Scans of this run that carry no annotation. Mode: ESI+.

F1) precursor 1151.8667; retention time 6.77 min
184.0725 14
577.5089 1
599.5024 3
600.5027 1
723.4833 4
723.5098 4
724.4999 4
760.5836 89
761.5824 74
762.5795 5
782.5625 100
783.5669 65
1065.8025 1
1151.8564 80

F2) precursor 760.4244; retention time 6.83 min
86.0981 4
125.0002 11
166.0629 2
184.0730 100
184.8568 6
184.9621 6
185.0656 3
185.1679 5
478.3280 2
496.3387 8
504.3441 3
577.5184 3
758.1589 21

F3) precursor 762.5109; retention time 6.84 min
86.0980 2
125.0003 5
184.0734 100
185.0763 46
186.0779 20
378.2769 9
385.2739 18
621.5220 5
760.1578 9

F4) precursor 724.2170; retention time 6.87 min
269.2393 2
335.2602 2
361.2796 45
364.2621 26
364.2849 8
386.2529 23
577.5118 100
577.5445 6
583.5034 16
583.5290 10

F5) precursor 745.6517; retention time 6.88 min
184.0741 6
265.2535 2
266.2572 2
308.2955 1
309.2981 1
339.2898 1
340.2930 1
602.6127 2
603.5339 19
604.5364 100
743.1739 1

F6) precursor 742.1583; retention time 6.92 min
184.0735 17
264.2700 16
278.2865 11
287.2393 6
341.3018 7
421.2743 9
441.2378 3
532.5602 3
544.5339 11
562.5540 48
573.5221 3
580.5403 3
586.5307 3
601.5151 39
603.5306 5
627.5333 54
724.6115 100
725.5104 10

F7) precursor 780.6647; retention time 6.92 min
184.0730 1
252.2663 2
262.2520 7
264.2684 24
282.2780 2
570.5572 2
582.5587 15
584.5741 2
600.5702 46
618.5765 5
638.5579 1
639.5562 11
762.6220 100

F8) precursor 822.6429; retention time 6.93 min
184.0731 4
250.2491 1
262.2531 3
264.2682 9
282.2761 1
339.2878 2
480.3089 1
612.5665 4
624.5723 31
626.5807 5
637.5881 1
642.5792 36
660.5873 3
681.5699 8
804.6303 100
822.6346 76

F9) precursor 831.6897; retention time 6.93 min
124.9996 1
184.0725 18
339.2848 1
467.3635 4
603.5338 30
633.6332 1
646.5811 1
651.6473 1
669.6589 1
744.5463 20
773.5898 1
813.6503 1
813.6786 1
813.7001 1
831.6878 100

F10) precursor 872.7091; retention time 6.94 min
184.0728 12
575.4808 1
577.5209 1
603.5287 2
685.5848 2
685.6055 2
686.6107 6
687.6208 29
731.5813 1
792.6756 1
872.7064 100

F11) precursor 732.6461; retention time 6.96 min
124.9994 2
184.0734 100
185.0781 4
285.2440 5
285.2968 3
311.2595 18
313.2741 24
339.2910 2
535.5085 59
550.5548 5
551.5605 10
552.5616 28
553.5175 41
568.5656 6
569.5704 11
570.5720 37
577.5208 5
591.5341 46

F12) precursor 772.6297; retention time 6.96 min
184.0728 8
252.2701 3
264.2684 20
282.2793 4
328.3217 4
562.5529 6
574.5552 37
576.5689 4
592.5659 100
603.5346 6
610.5774 93
629.5408 4
630.5463 2
631.5497 12
754.6188 91
772.6215 91

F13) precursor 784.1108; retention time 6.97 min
184.0729 48
185.0777 2
250.2525 2
262.2517 9
342.3386 2
574.5536 3
578.5249 2
586.5524 26
588.5623 2
600.5012 4
604.5659 29
622.5659 2
642.5577 2
724.4911 5
725.5028 3
760.5709 2
766.6138 100
782.5871 3

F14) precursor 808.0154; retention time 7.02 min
184.0731 2
250.2527 1
262.2529 18
263.2562 11
264.2672 2
280.2651 2
281.2664 1
608.5749 2
609.5784 13
611.5950 2
626.5831 6
627.5892 39
645.5991 4
749.5145 2
789.6404 100
790.6422 1

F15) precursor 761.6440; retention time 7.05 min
86.0982 2
125.0002 6
184.0733 100
185.0762 38
497.3417 2
759.1581 11

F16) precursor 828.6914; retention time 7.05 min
184.0727 9
264.2671 13
284.2969 4
603.5286 2
604.5317 9
612.6002 6
613.5608 3
630.6190 34
648.6214 79
666.6332 85
729.5414 4
729.5757 2
768.5852 3
770.6036 18
793.6664 2
810.6762 88
811.6577 4
828.6857 100

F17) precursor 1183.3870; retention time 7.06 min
289.1516 13
831.5334 5
937.1063 11
1015.5664 6
1050.2006 9
1050.7052 7
1087.3335 9
1087.6600 15
1120.3536 37
1120.6892 61
1123.7255 5
1139.3652 5
1139.7013 10
1173.2517 18
1173.7539 13
1177.7212 9
1178.0475 14
1183.3798 100

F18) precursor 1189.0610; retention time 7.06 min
289.1492 4
803.4043 4
937.1039 7
993.6521 5
1050.1888 6
1050.6927 6
1087.3317 5
1087.6663 6
1120.3555 20
1120.6917 29
1139.7142 4
1173.2455 5
1173.7504 4
1177.7090 7
1178.0366 10
1183.3760 70
1183.7179 100
1189.0565 8

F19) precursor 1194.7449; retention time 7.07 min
289.1522 7
614.3256 6
887.5720 5
937.1121 9
937.5991 5
993.6371 9
1050.6884 6
1087.6604 8
1120.3572 28
1120.6915 38
1123.7083 6
1124.2247 6
1173.2664 8
1178.0394 7
1183.3772 56
1183.7142 100
1189.0507 9
1189.3868 15

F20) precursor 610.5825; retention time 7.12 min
59.0630 3
252.2686 6
264.2680 49
282.2772 6
311.2581 3
312.2628 3
313.2646 2
328.3244 2
338.2808 4
339.2787 3
534.5161 1
562.5542 8
574.5537 29
575.4928 16
592.5630 100
593.4960 3
610.5803 38

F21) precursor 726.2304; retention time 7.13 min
335.2497 15
335.2646 23
337.2602 4
337.2775 15
339.2885 100
363.3011 5
388.2596 70
390.2718 21
392.2897 33
462.3043 15
563.5384 12
585.5211 62
682.4565 8
683.4876 18
724.2217 8

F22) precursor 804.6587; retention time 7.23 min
184.0722 15
385.2731 1
386.2774 2
387.2792 1
388.2589 2
390.2807 2
415.3214 4
417.3358 6
419.3133 2
663.5703 5
746.6022 100
804.6532 21

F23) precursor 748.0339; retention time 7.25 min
86.0975 2
125.0008 3
184.0737 100
185.0772 16
186.0781 2
606.5507 6
607.5543 3
745.2051 2
748.0322 3

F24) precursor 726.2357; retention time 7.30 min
109.0991 5
265.2639 5
337.2751 34
339.2871 100
339.3143 12
388.2565 78
390.2577 17
390.2780 36
462.2990 30
585.5075 2
585.5338 38
587.5392 12
611.5062 7
673.5590 10
708.4993 5

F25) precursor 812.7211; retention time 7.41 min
86.0976 1
125.0005 4
184.0733 100
185.0762 22
264.2689 5
602.5824 2
614.5845 12
616.6044 1
632.5953 14
650.6041 2
794.6512 45
810.0760 5

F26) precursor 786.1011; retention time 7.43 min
125.0008 3
184.0735 100
185.0754 3
250.2542 2
252.2652 2
262.2513 2
264.2704 7
576.5843 3
588.5704 19
590.5908 2
604.5972 4
605.6013 7
606.5808 22
623.5963 2
623.6234 3
767.6424 13
768.6310 73
783.1340 2

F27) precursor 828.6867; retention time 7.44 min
264.2689 10
265.2703 8
612.5957 8
629.5952 10
630.6136 22
631.6118 19
646.6165 5
647.6165 13
648.6196 79
665.6307 18
666.6296 100
685.6199 8
792.6729 5
793.6598 71
810.6744 34
811.6624 24
811.6929 14
828.6838 92

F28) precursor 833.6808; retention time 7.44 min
184.0720 45
185.0768 7
467.3640 4
605.5488 100
606.5518 4
634.5892 3
648.5879 19
648.6142 27
650.5870 36
653.6104 11
746.5687 85
774.5572 14
774.5884 33
775.6055 10
788.6307 8
789.6140 4
815.6913 4
815.7066 4

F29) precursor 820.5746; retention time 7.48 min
184.0730 35
264.2699 4
623.6089 7
635.5870 14
638.6027 2
640.6068 23
641.6140 12
657.6246 5
658.6282 24
679.5638 100
761.5875 2
762.5981 76
802.6631 3
803.6691 17

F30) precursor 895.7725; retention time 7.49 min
88.1119 4
184.0743 3
207.9999 4
262.2523 2
264.2685 2
592.5627 3
610.5956 7
628.6056 21
646.6263 2
661.6294 2
688.6455 4
709.5972 2
710.6116 31
790.6553 51
808.6612 29
812.6042 2
837.6296 2
895.7656 100

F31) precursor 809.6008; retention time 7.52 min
262.2526 10
263.2562 6
264.2689 8
265.2717 5
280.2626 1
599.5901 1
610.5903 2
611.5933 13
613.6077 2
628.6010 7
629.6049 43
646.6113 1
647.6124 7
790.6530 2
791.6562 100
809.5916 2

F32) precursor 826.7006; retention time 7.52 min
184.0729 2
252.2681 2
264.2688 15
282.2785 2
382.3686 1
616.5998 7
628.6011 36
630.6179 4
646.6115 65
664.6226 44
767.4979 3
791.6589 3
808.6639 100
809.6636 2

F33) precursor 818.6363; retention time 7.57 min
184.0728 7
264.2697 2
265.2686 2
590.5615 1
591.5947 1
602.5897 2
603.5856 7
605.5925 1
620.6008 2
621.6018 12
633.5813 11
638.6091 2
639.6104 9
731.5746 3
760.5768 36
783.6512 28
801.6593 26
818.6432 100

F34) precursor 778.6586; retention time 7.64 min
184.0724 39
185.0753 9
250.2541 12
262.2527 40
264.2688 46
387.2898 100
389.3033 13
392.2951 51
418.3067 6
466.3254 6
598.5737 15
598.5989 34
600.5934 17
605.5370 7
616.5969 16
637.5555 48
720.5816 7
776.0807 6

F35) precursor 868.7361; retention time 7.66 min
59.0637 2
184.0737 4
185.0747 1
186.0777 1
264.2686 1
389.3012 1
390.3086 1
630.6158 7
640.5750 1
648.6264 4
683.5899 2
781.5945 6
792.6660 12
810.6755 6
850.6654 2
865.9001 1
865.9697 1
868.7281 100

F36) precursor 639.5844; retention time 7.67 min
252.2667 5
253.2715 4
264.2668 20
265.2710 19
282.2764 3
283.2805 2
307.3014 2
338.2753 2
339.2835 4
340.2907 4
341.2944 4
357.3534 2
591.5872 11
603.5891 33
604.5273 14
621.5975 100
622.5316 2
639.5910 33

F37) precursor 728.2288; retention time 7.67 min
135.1123 2
149.1335 2
264.2654 2
292.2937 2
337.2717 7
339.2891 100
390.2737 48
392.2874 3
419.2498 2
462.3002 11
587.5383 30
587.5814 2
710.5385 7
710.5777 1
726.2582 2

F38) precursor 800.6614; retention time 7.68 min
184.0728 2
247.2402 1
252.2679 6
264.2678 21
282.2788 4
338.3405 1
356.3514 4
590.5850 15
602.5833 53
604.6000 11
620.5938 70
638.6057 8
780.1424 1
782.6451 100
800.6562 28

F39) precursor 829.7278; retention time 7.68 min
184.0722 3
264.2690 6
265.2712 7
266.2747 3
619.6139 3
629.6024 8
630.6094 10
631.6113 21
633.6238 2
647.6144 8
648.6181 10
649.6204 26
667.6368 8
730.5724 5
769.5206 9
809.6606 3
811.6729 100
812.6801 3

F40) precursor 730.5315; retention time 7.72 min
121.1018 3
135.1173 4
149.1326 3
247.2423 4
265.2528 7
294.3151 13
307.2992 16
308.2951 5
338.2142 3
339.2884 96
392.2905 100
448.3174 3
462.2964 21
466.3285 7
571.5420 4
589.5522 70
712.5616 15
728.2408 4

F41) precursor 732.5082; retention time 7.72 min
294.3146 4
295.3188 5
307.2995 4
308.3013 6
309.3030 4
339.2891 68
340.2928 100
341.2957 61
392.2921 38
393.2957 58
394.2985 35
463.3002 7
464.3026 7
589.5519 6
590.5564 10
591.5609 58
714.5660 9
730.2443 3

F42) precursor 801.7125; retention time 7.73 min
184.0732 17
252.2693 2
264.2690 11
265.2723 7
282.2789 1
590.5869 1
591.5895 6
602.5875 5
603.5890 31
604.6074 1
605.6065 4
620.5941 6
621.6000 36
639.6111 3
783.6517 100

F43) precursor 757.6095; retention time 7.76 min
320.3318 4
321.3358 5
334.3194 3
339.2891 100
340.2923 94
367.3209 36
368.3218 42
390.2770 18
391.2801 16
418.3077 58
419.3102 61
462.3004 6
463.2988 6
491.3316 3
615.5724 6
616.5728 84
739.5846 11
755.1699 4

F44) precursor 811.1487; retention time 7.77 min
252.2678 3
264.2683 43
265.2722 6
282.2785 4
600.6066 2
612.6053 17
613.6097 9
614.6207 3
615.6246 1
630.6167 52
631.6203 26
648.6257 7
649.6316 4
792.6682 100
793.6713 71

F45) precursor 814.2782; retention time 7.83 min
86.0981 2
125.0001 5
184.0732 100
185.0759 18
264.2682 2
265.2716 1
616.6053 1
632.6235 1
633.6285 2
634.6193 2
795.6746 9
796.6743 16
811.0872 1
812.0814 5

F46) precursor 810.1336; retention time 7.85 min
252.2687 2
264.2688 18
282.2793 3
600.6052 3
612.6064 19
614.6216 3
630.6157 54
648.6269 9
790.1412 1
792.6672 100

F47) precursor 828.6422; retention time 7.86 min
184.0737 9
262.2532 1
264.2685 4
265.2727 2
266.2858 1
284.2950 2
613.6083 3
629.6052 2
630.6144 11
631.6198 10
647.6119 2
648.6276 71
649.6276 2
666.6382 100
768.5106 1
793.6709 34
810.6714 24
811.6818 29

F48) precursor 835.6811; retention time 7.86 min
652.5987 65
776.5914 100
832.9892 3

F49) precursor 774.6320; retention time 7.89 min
184.0742 22
633.5797 63
772.1449 1
774.6248 100

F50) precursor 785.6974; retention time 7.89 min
184.0741 3
252.2691 1
264.2692 16
265.2729 11
282.2806 2
575.5934 2
586.5870 2
587.5939 12
589.6096 2
604.5997 7
605.6039 39
623.6154 5
767.6555 100

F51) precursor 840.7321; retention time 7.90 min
184.0741 68
185.0758 8
252.2679 2
264.2694 10
278.2857 4
630.6187 6
642.6173 33
644.6310 4
660.6273 40
678.6400 4
822.6808 100
837.9885 2

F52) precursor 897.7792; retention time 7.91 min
88.1126 6
184.0741 8
262.2589 3
264.2655 5
612.6091 5
630.6218 15
648.6332 7
690.6667 5
712.6331 17
792.6725 46
796.6535 9
796.6876 6
810.6625 15
810.6963 16
814.6903 7
837.6630 6
839.6875 35
897.7783 100

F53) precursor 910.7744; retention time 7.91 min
184.0756 9
262.2603 5
264.2724 8
265.2677 5
490.3519 5
492.3626 3
541.2875 6
613.6094 10
630.6411 7
631.6156 27
631.6521 4
792.6669 17
793.6667 100
810.6770 7
811.6855 56
850.6387 29
852.6581 25
910.7819 70

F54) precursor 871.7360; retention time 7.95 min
184.0731 19
632.6322 1
633.6281 2
650.6304 1
651.6423 3
674.6382 10
686.6133 7
692.6508 18
788.6051 1
794.6696 1
795.6733 2
813.6798 100
836.6932 1
854.7055 16
871.7265 74

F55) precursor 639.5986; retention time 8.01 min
265.2520 2
266.2558 1
337.2714 2
338.2769 2
339.2892 55
340.2926 61
341.3042 2
342.3080 3
603.5319 2
604.5353 100
622.5448 10

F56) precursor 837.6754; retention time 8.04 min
632.6317 1
654.6101 11
657.6324 2
778.6028 22
819.6862 2
837.6787 100

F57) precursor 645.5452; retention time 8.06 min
133.1003 1
171.1162 1
175.1470 1
185.1322 1
189.1623 1
199.1465 1
203.1794 2
245.2261 1
259.2412 2
264.2658 2
265.2728 1
269.2269 6
287.2360 14
341.3034 26
361.2709 4
627.5309 7
643.4822 1
645.5397 100

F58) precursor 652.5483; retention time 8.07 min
109.1029 1
135.1146 1
239.2367 2
245.2273 1
263.2340 3
313.2715 1
353.2670 9
355.2826 27
378.0830 1
379.2822 28
381.2982 12
383.3166 1
407.3175 3
547.4680 6
575.5007 21
634.6381 4
635.5178 2
652.5448 100

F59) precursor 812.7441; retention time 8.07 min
184.0727 3
264.2675 11
265.2715 2
266.2804 1
282.2779 3
284.2939 2
368.3885 2
614.6195 8
630.6163 2
631.6163 2
632.6297 77
650.6404 100
794.6814 43

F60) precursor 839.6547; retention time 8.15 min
146.9835 1
184.0737 11
264.2678 1
265.2727 1
292.3000 1
634.5817 1
641.6414 1
655.5665 1
656.5627 4
658.6470 1
659.6506 6
676.6539 1
677.6591 3
780.5575 8
821.6986 12
839.6636 100

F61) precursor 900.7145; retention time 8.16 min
184.0727 12
601.5195 3
603.5330 2
715.6573 3
795.6793 2
813.6843 2
817.6565 2
842.6598 100
900.7130 30

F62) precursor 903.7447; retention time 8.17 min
184.0735 10
603.5328 2
604.5363 4
816.6408 100
844.6794 2
845.6772 16
886.7194 1
903.7509 26

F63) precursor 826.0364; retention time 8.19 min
184.0725 4
250.2463 1
262.2510 16
263.2563 9
264.2722 2
280.2625 2
626.6281 2
627.6258 11
629.6381 2
630.6208 2
644.6281 6
645.6343 35
646.6546 3
663.6636 3
664.6574 3
685.6071 16
807.6833 100
808.6746 3

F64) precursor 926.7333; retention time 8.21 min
184.0728 9
448.3424 3
508.3660 5
866.6261 3
868.6740 100
926.7227 25

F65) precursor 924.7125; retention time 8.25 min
184.0725 11
502.3098 2
504.3632 1
577.5262 1
605.5483 2
625.4600 1
739.5863 3
739.6423 2
739.6679 6
807.6908 3
824.7036 2
864.6034 3
864.6318 3
866.6589 100
866.7272 1
889.6863 2

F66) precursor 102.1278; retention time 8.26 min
53.0093 1
58.0685 5
59.9035 1
60.0482 64
60.0848 29
61.0680 1
72.0838 1
74.0996 3
84.0829 1
102.1298 100

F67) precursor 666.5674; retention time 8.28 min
263.2384 3
342.3100 3
343.3129 2
363.2851 2
367.2840 3
369.2984 28
393.2975 38
395.3196 4
407.3151 4
421.3362 2
547.4684 5
561.4836 4
575.4977 32
589.5143 2
631.5590 6
648.6142 2
649.5580 4
666.5654 100

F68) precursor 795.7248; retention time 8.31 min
252.2697 10
253.2726 6
264.2695 100
265.2725 68
282.2798 10
283.2837 6
368.3880 6
369.3927 5
603.6253 12
614.6237 17
615.6266 94
616.6374 5
617.6415 27
632.6316 9
633.6371 49
793.1529 10

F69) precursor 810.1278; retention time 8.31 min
184.0745 12
264.2628 16
390.2757 53
419.3518 28
421.3664 100
544.3807 13
612.6079 14
617.6401 11
630.6161 42
632.6242 16
633.6365 23
648.6371 10
669.5934 18
669.6230 38
792.6701 84
794.6713 17
795.6791 16
795.7111 11

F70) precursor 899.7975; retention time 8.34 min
88.1141 4
184.0720 3
264.2682 6
282.2829 1
614.6242 5
632.6328 22
650.6411 3
714.6476 2
794.6837 63
812.6953 31
816.6301 2
816.6706 2
839.6572 1
841.7168 12
899.8007 100

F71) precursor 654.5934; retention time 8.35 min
239.2370 2
247.2410 1
265.2519 4
355.2841 54
381.2999 100
383.3150 10
409.3314 7
549.4855 22
577.5173 52
636.6482 2
637.5380 2

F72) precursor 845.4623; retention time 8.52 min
125.0003 6
184.0732 100
185.0758 30
842.9806 17

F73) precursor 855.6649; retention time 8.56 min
146.9820 1
184.0725 18
504.3365 3
562.4263 2
661.6147 4
683.5845 8
713.6476 5
714.6463 57
807.5875 12
844.6764 89
845.6754 18
855.6643 100

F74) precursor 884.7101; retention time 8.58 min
184.0712 3
311.2602 1
313.2696 2
339.2882 24
423.3824 28
425.3983 2
449.3978 2
451.4114 3
504.3375 3
687.6229 65
705.6331 20
824.5653 3
825.5545 8
825.5895 3
849.6945 4
866.7309 6
867.6676 2
884.7059 100

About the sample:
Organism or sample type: Mus musculus
Genotype: db/db
Enos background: +/+
Material: sciatic nerve
Health: diabetic
Project: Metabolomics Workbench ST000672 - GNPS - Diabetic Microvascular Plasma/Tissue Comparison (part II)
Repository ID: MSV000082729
